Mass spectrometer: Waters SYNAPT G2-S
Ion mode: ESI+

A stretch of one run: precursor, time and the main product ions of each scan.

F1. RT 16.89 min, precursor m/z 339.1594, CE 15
30-100%: 119.021 134.994 161.029 179.031 206.187 224.777 243.770 245.808 282.999 294.243 296.099 296.812 301.888 320.206 320.333 322.211 335.907 | 10-30%: 96.899

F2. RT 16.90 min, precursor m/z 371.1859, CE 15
30-100%: 179.035 195.030 | 10-30%: 118.998 121.014 137.007 197.045 221.081 237.077 255.068 | 0-10%: 75.026 91.055 99.894 104.983 135.061 137.015 137.041 180.032 213.013 213.040 219.067 237.083 239.092 255.060 295.775 339.160 347.705 357.176 365.128

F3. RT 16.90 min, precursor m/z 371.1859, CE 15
30-100%: 137.008 179.034 195.029 | 10-30%: 75.026 118.998 119.087 121.013 197.044 213.039 219.066 237.077 255.065 | 0-10%: 77.005 104.981 111.038 137.041 153.005 177.022 185.873 221.075 221.083 239.085 239.091 239.206 262.921 328.271 331.815 339.162

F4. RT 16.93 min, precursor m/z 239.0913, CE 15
30-100%: 134.993 151.000 152.061 163.085 164.949 179.036 183.119 195.027 197.032

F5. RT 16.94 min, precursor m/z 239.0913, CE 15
30-100%: 116.983 120.994 132.082 134.953 178.963 180.962 194.964 195.959 | 10-30%: 162.932 182.011 192.977 224.048

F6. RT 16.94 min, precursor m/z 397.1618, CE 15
30-100%: 397.162 | 10-30%: 118.998 137.007 166.189 179.034 195.026 197.045 221.079 315.780 | 0-10%: 50.995 69.051 116.870 119.998 121.016 143.087 196.026 254.978 256.070 284.061 284.760 316.960 333.653 345.187 356.910 358.902 375.458 377.094 378.955

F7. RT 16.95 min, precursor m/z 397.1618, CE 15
30-100%: 397.162 | 10-30%: 179.034 | 0-10%: 76.027 118.996 121.010 135.057 183.014 195.024 195.033 202.970 221.130 225.091 237.076 238.071 255.067 260.160 277.087 279.114 322.335 322.384 334.333 358.179 361.224 364.868 374.119 386.774 390.974 392.881

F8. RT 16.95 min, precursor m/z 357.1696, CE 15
30-100%: 179.034 276.015 | 10-30%: 64.957 112.895 160.068 166.908 173.217 192.979 213.920 229.071 245.121 246.225 247.209 255.071 259.980 267.906 268.883 278.786 314.372 329.385 343.042 | 0-10%: 180.038 194.963 200.042 268.837 275.087 285.171 353.165

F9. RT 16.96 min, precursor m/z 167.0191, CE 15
30-100%: 134.989 134.993 135.015 137.007

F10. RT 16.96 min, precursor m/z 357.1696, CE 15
30-100%: 91.052 174.094 174.922 179.033 190.112 194.902 203.143 219.063 225.185 259.904 268.303 292.102 | 10-30%: 194.962 197.042 222.050 299.931

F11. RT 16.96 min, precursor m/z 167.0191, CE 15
30-100%: 129.268 134.996

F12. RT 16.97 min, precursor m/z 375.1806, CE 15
30-100%: 118.998 179.034 195.030 | 10-30%: 180.033 197.045 221.081 237.076 255.067 | 0-10%: 75.026 91.053 105.982 119.998 120.997 121.013 133.904 137.009 137.015 153.002 181.028 181.036 196.030 197.032 199.041 219.065 230.286 239.090 256.069 297.112

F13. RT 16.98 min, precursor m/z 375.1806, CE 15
30-100%: 118.998 179.035 195.029 | 10-30%: 75.027 119.085 121.013 137.009 180.036 197.046 219.066 221.080 237.076 | 0-10%: 91.054 119.996 122.015 134.994 153.004 181.014 181.034 196.029 198.048 213.040 235.058 237.080 238.077 239.071 255.065 339.158

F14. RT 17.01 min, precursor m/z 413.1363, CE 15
30-100%: 77.957 87.052 98.125 113.888 119.085 158.119 178.159 185.039 195.027 202.115 204.120 214.791 230.885 270.104 274.130 279.750 283.097 291.239 295.768 300.285 302.374 321.380 345.248 360.881 365.968 374.784 380.433 391.908

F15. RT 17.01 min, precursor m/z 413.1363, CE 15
30-100%: 93.023 205.109 213.068 231.174 413.139 | 10-30%: 72.984 134.993 155.937 161.083 220.914 251.103 257.085 263.918 307.123 398.221

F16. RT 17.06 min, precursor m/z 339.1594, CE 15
30-100%: 220.980 | 10-30%: 88.869 99.013 108.923 130.886 142.959 159.934 183.927 187.940 195.901 226.263 229.772 234.810 237.998 251.987 254.047 255.078 255.161 256.155 264.939 293.180 295.909 302.765 303.813 315.101 322.119 322.211 324.079

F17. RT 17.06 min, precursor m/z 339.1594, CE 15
30-100%: 128.952 170.935 190.936 202.813 253.866 290.771 294.244 307.314 330.012 337.037

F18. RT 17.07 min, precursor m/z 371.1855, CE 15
30-100%: 179.034 195.029 197.046 | 10-30%: 118.997 121.014 137.008 219.066 237.073 | 0-10%: 75.026 78.105 91.054 119.001 119.082 132.866 135.029 153.005 164.012 193.046 195.006 195.061 221.080 235.060 239.088 255.060 255.069 307.063 324.252 348.169

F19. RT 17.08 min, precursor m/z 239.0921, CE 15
30-100%: 70.008 78.072 134.992 142.039 146.961 173.095 173.788 179.036 184.960 205.239 236.815 | 10-30%: 85.077 109.861 144.097 156.998 178.962 179.967 187.199 205.223 210.863 220.153 225.895

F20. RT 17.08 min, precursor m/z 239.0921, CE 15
30-100%: 78.089 84.009 98.977 114.852 118.997 179.034 193.046 197.024 199.007

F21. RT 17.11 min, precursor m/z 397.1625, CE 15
30-100%: 281.273 397.163 | 10-30%: 75.029 87.090 118.998 179.035 195.031 353.961 394.018 | 0-10%: 67.943 93.970 121.013 137.904 219.071 237.079 239.139 251.080 256.070 293.000 295.101 303.349 303.984 314.874 316.699 326.729 330.914 339.952 392.896

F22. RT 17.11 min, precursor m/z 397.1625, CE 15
30-100%: 195.029 386.201 397.164 | 10-30%: 118.997 119.001 179.035 180.031 | 0-10%: 55.918 75.028 133.015 137.009 138.135 161.870 164.172 181.030 196.030 199.023 222.078 226.974 255.062 263.810 297.108 297.724 311.037 320.853 340.716 356.881 391.456

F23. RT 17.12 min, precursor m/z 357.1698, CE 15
30-100%: 116.916 179.034 243.784 269.077 281.849 | 10-30%: 58.018 75.883 106.902 111.023 142.847 180.125 186.876 201.973 203.251 248.024 255.071 277.091 277.952 290.131 294.034 298.152 313.676 326.963 332.152 332.333 335.026 345.676 347.097

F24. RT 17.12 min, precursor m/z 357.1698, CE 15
30-100%: 137.009 138.009 149.826 166.163 181.027 194.101 196.033 221.089 268.245 268.298 300.204 308.157 | 10-30%: 91.054 160.059 179.029 197.023 255.060

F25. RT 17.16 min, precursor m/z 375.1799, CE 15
30-100%: 118.998 179.034 195.029 | 10-30%: 121.015 137.008 180.038 197.046 237.076 255.064 | 0-10%: 75.027 91.056 119.086 119.996 120.995 134.992 159.062 161.045 180.033 181.031 193.052 196.027 196.034 198.040 198.046 213.042 219.068 238.075 256.064

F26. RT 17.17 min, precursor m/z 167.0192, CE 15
30-100%: 104.896 134.992 | 10-30%: 57.947 75.061 107.001 118.997 143.085 153.005

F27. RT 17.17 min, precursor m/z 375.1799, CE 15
30-100%: 118.998 179.034 195.030 | 10-30%: 121.015 137.009 180.033 180.038 181.032 196.029 197.045 219.068 221.082 237.077 255.064 | 0-10%: 75.026 119.086 120.995 134.993 135.061 137.043 159.061 160.065 163.003 197.029 199.042 239.074 239.090 256.065

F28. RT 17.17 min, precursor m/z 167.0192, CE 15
30-100%: 118.998 133.015 134.992 158.097 | 10-30%: 135.999 156.022

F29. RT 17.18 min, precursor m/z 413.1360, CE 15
30-100%: 51.032 81.069 85.978 87.021 95.059 97.133 104.922 147.906 167.868 177.871 199.122 249.220 262.068 263.311 271.848 292.019 295.994 314.151 320.971 330.870 341.259 347.090 348.119 349.035 354.301 384.382 384.455 385.043

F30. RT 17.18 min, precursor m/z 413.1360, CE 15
30-100%: 101.085 115.087 134.827 140.176 163.127 164.913 229.882 243.781 259.072 277.069 281.232 281.848 283.785 290.039 300.963 319.688 319.704 339.157 340.413 378.259 | 10-30%: 123.081 282.826 347.126

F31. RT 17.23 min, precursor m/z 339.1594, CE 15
30-100%: 69.058 73.934 94.046 134.093 143.030 157.101 168.116 176.853 183.019 210.853 212.752 220.884 228.838 228.941 233.840 241.184 263.251 274.786 275.703 277.072 278.983 282.164 291.271 304.209 | 10-30%: 161.074 204.104 230.141 259.798

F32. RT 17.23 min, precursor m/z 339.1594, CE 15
30-100%: 188.223 240.231 288.952 | 10-30%: 51.061 69.000 79.912 117.073 313.134

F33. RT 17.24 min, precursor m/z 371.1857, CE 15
30-100%: 179.035 195.029 | 10-30%: 91.055 118.999 121.014 137.007 197.044 219.063 237.075 255.066 | 0-10%: 75.026 119.089 135.063 137.012 193.051 196.032 209.046 221.083 232.075 244.956 247.924 280.907 284.093 304.807 333.339 339.159 352.283 355.156

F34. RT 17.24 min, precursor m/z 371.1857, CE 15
30-100%: 118.998 137.009 179.034 195.029 237.076 | 10-30%: 121.014 197.044 213.040 221.082 255.066 | 0-10%: 75.026 104.982 119.086 121.047 122.995 135.030 145.047 148.945 164.061 179.054 195.062 198.045 219.063 239.094 240.281 295.156 299.162 339.154

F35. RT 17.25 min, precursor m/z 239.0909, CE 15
30-100%: 77.020 89.047 90.950 101.032 102.942 104.103 107.033 118.998 129.125 136.044 145.090 149.845 152.066 166.839 169.132 180.210 191.029 192.983 194.062 194.852 196.193 222.918 229.946

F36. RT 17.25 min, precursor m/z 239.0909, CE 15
30-100%: 120.087 157.098 180.035 180.959 208.111 | 10-30%: 128.155 159.202 195.026 197.005

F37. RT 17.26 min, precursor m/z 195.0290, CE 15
30-100%: 112.976 134.991 134.997 153.005 179.034 180.037 | 10-30%: 97.911 100.140 101.954 121.015 134.864 135.056 135.062 135.991 136.989 137.007 180.157 182.087

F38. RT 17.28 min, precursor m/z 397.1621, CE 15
30-100%: 195.031 397.162 | 10-30%: 179.034 180.037 219.063 256.066 261.267 262.214 311.317 392.485 | 0-10%: 116.949 117.071 121.014 128.108 133.015 135.061 182.026 209.041 216.837 221.077 226.065 235.133 239.099 250.989 307.789 322.924 352.685 381.708

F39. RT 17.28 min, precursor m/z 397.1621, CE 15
30-100%: 179.036 397.162 | 10-30%: 104.985 118.999 164.926 180.032 195.030 196.030 197.042 213.040 237.073 255.067 336.292 343.151 | 0-10%: 64.976 96.983 103.004 119.993 120.001 161.078 211.756 237.083 272.104 297.104 343.164 348.425 359.257 370.218

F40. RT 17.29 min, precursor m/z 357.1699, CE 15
30-100%: 89.899 | 10-30%: 81.104 92.058 98.039 148.029 164.161 179.036 181.027 181.040 205.190 233.061 255.068 257.834 268.294 271.121 330.071 332.291 342.411 352.785 353.319 | 0-10%: 96.081 99.957 101.887 106.855 225.902 292.225 321.237 329.982

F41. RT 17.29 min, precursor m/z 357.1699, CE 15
30-100%: 75.026 118.998 137.007 147.001 195.030 221.087 255.066 268.302 270.270 324.213 | 10-30%: 72.876 147.109 179.032 179.088 220.923 223.216 250.146 262.043 276.930

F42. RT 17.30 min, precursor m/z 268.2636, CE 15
30-100%: 59.903 61.948 73.082 75.090 118.918 135.066 139.156 156.928 172.846 182.101 191.032 205.189 209.971 210.969 224.918 244.075 262.240 263.893 264.220 268.260 | 10-30%: 70.061 118.998 151.024 165.174 195.026 222.900 237.814 248.111

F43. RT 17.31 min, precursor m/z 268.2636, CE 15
30-100%: 94.998 134.998 166.931 195.027 195.034 213.039 230.903 230.934 249.078 256.945 258.183 268.267 | 10-30%: 80.954 134.993 150.008 171.121 178.902 179.032 198.778 210.045

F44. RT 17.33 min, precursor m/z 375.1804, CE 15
30-100%: 118.998 179.034 195.029 | 10-30%: 119.086 121.014 137.009 180.034 196.031 197.043 237.078 | 0-10%: 75.025 91.054 104.983 120.996 135.064 137.042 177.022 181.032 197.027 198.042 213.039 219.064 248.285 256.069 297.115 318.985 339.160 342.204

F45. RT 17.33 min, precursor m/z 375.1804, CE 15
30-100%: 118.998 179.035 195.028 | 10-30%: 75.027 119.086 121.013 137.008 180.036 197.045 237.076 255.066 | 0-10%: 91.053 120.001 123.011 134.994 139.007 181.030 193.050 196.031 197.028 198.047 213.039 219.067 221.080 239.101 255.061 274.080 339.161

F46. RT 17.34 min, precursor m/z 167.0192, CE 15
30-100%: 62.989 78.936 83.028 101.853 109.925 113.055 120.084 134.109 134.994 135.013 135.992 137.007 159.835 | 10-30%: 84.063 109.148 118.998 120.995 124.065

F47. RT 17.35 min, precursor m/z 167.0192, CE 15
30-100%: 118.087 125.112 132.140 134.989 136.974 153.006 161.914

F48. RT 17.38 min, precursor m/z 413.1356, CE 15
30-100%: 77.038 219.120 224.115 258.904 326.143 339.160 355.718 397.937 399.141 | 10-30%: 135.004 143.812 271.149

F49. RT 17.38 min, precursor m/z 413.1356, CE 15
30-100%: 199.130 221.078 251.989 255.043 275.181 278.078 311.203

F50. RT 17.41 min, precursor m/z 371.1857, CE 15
30-100%: 118.998 179.035 195.029 197.044 268.262 | 10-30%: 119.086 121.013 137.008 221.081 237.078 239.093 255.066 | 0-10%: 134.993 135.064 145.002 153.001 177.018 193.049 219.062 235.063 237.071 267.065 291.208 295.093 339.155 351.880 357.170 367.667

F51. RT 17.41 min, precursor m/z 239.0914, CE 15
30-100%: 57.060 65.985 93.963 106.886 140.849 146.057 148.963 163.820 170.929 177.881 178.175 180.040 190.232 195.862 197.022 206.116 217.784 229.279 | 10-30%: 54.066 84.051 90.947 93.114 101.076 111.848 128.052 166.925 179.032 234.182
